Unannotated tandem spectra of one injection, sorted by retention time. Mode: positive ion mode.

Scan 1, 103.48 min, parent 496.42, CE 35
283.09  1.00 / 479.07  0.57 / 440.31  0.16
478.45  0.15 / 465.29  0.09 / 429.38  0.08
450.11  0.07 / 401.44  0.05 / 384.06  0.05
270.22  0.05

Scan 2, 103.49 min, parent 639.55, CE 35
389.25  1.00 / 581.47  0.75 / 621.26  0.71
369.26  0.35 / 622.34  0.35 / 493.24  0.25
579.34  0.23 / 406.31  0.23 / 547.42  0.22
563.28  0.19

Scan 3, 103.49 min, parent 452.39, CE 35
435.25  1.00 / 239.15  0.83 / 434.48  0.52
395.01  0.33 / 280.24  0.23 / 392.58  0.19
407.24  0.14 / 256.44  0.14 / 406.48  0.10
298.32  0.10

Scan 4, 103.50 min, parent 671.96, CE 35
653.35  1.00 / 654.46  0.69 / 459.06  0.24
622.11  0.23 / 625.47  0.20 / 600.28  0.19
609.58  0.19 / 635.68  0.18 / 613.29  0.18
655.24  0.17

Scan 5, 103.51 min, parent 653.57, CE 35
383.26  1.00 / 635.49  0.37 / 401.16  0.33
200.96  0.20 / 215.06  0.17 / 218.98  0.15
341.24  0.15 / 351.07  0.14 / 634.77  0.14
389.29  0.11

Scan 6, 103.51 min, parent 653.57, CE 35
383.35  1.00 / 384.29  0.49 / 200.98  0.47
389.18  0.38 / 401.12  0.38 / 623.40  0.28
215.12  0.25 / 636.39  0.24 / 587.40  0.21
605.45  0.21

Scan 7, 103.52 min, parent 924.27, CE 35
907.55  1.00 / 521.28  0.64 / 603.26  0.58
908.34  0.58 / 824.59  0.52 / 765.53  0.49
795.79  0.45 / 619.68  0.38 / 793.60  0.37
872.15  0.37

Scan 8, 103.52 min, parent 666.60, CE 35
310.37  1.00 / 650.52  0.81 / 622.60  0.53
651.52  0.35 / 601.38  0.32 / 619.10  0.25
393.47  0.22 / 589.37  0.21 / 485.37  0.20
633.22  0.20

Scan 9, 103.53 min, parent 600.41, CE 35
582.26  1.00 / 508.42  0.97 / 520.52  0.70
221.05  0.59 / 519.88  0.58 / 581.54  0.48
286.14  0.39 / 502.28  0.37 / 564.28  0.34
352.32  0.34

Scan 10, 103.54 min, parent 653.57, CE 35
383.22  1.00 / 635.07  0.39 / 635.70  0.31
401.21  0.30 / 369.28  0.30 / 201.09  0.27
406.72  0.17 / 371.24  0.16 / 215.18  0.16
389.02  0.15

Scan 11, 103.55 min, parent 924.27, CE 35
849.73  1.00 / 905.91  0.96 / 888.40  0.85
611.31  0.81 / 471.76  0.73 / 596.65  0.66
890.57  0.65 / 875.45  0.60 / 501.35  0.48
736.61  0.47

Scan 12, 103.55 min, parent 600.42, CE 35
582.43  1.00 / 352.24  0.67 / 520.33  0.55
508.51  0.50 / 237.15  0.29 / 583.42  0.28
325.09  0.26 / 507.42  0.21 / 286.00  0.19
221.02  0.18

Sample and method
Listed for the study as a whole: Daucus carota, Capsicum annuum, Malus pumila, Brassica oleracea var. italica
MS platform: LTQ-FT (Thermo Fisher Scientific)
Sample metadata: tissue: root; isolate: KDRI2022_SE62_KP004; organism: Daucus carota
Dataset: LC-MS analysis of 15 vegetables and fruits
